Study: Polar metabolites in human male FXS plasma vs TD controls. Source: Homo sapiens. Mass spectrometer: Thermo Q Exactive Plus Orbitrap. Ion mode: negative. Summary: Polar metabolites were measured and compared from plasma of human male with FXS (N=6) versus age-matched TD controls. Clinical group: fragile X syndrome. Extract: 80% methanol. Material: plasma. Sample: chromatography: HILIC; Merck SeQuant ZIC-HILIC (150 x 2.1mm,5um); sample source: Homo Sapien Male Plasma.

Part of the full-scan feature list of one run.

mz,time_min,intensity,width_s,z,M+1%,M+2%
203.057,11.37,7.8e4,9,-,-,-
185.046,11.37,7.6e4,9,-,-,-
190.062,11.37,6.7e4,6,-,-,-
137.046,11.37,6.7e4,7,-,-,-
84.942,11.37,6.6e4,48,-,-,-
172.949,11.41,9.5e4,13,-,-,-
185.154,11.44,7.1e4,117,-,-,-
91.039,11.44,6.4e4,27,-,-,-
305.048,11.44,3.0e5,18,-,-,-
285.155,11.49,1.0e5,16,1,12,-
193.090,11.49,6.8e4,42,-,-,-
182.046,11.51,6.7e4,9,-,-,-
76.003,11.53,9.3e4,17,-,-,-
199.073,11.53,6.7e4,9,-,-,-
94.992,11.56,2.8e5,13,-,-,-
94.976,11.56,1.6e5,9,-,-,-
74.992,11.63,2.3e5,64,-,-,-
246.992,11.65,9.1e4,14,-,-,-
124.006,11.65,6.9e4,7,-,-,-
94.982,11.68,2.1e5,17,-,-,-
94.976,11.68,2.1e5,12,-,-,-
94.992,11.70,2.8e5,9,-,-,-
133.051,11.75,6.8e5,33,-,-,-
211.073,11.75,1.3e5,9,-,-,-
140.045,11.75,1.3e5,9,-,-,-
162.030,11.75,1.2e5,10,-,-,-
98.035,11.75,1.1e5,7,-,-,-
155.035,11.75,9.8e4,19,-,-,-
239.105,11.75,9.6e4,4,-,-,-
142.040,11.75,9.4e4,22,-,-,-
170.046,11.75,9.0e4,20,-,-,-
118.004,11.75,8.9e4,10,-,-,-
182.046,11.75,8.7e4,16,-,-,-
172.051,11.75,8.6e4,13,-,-,-
97.003,11.75,8.2e4,6,-,-,-
123.030,11.75,7.8e4,9,-,-,-
117.045,11.75,7.6e4,9,-,-,-
180.077,11.75,7.5e4,6,-,-,-
212.057,11.75,7.4e4,7,-,-,-
188.093,11.75,7.2e4,22,-,-,-
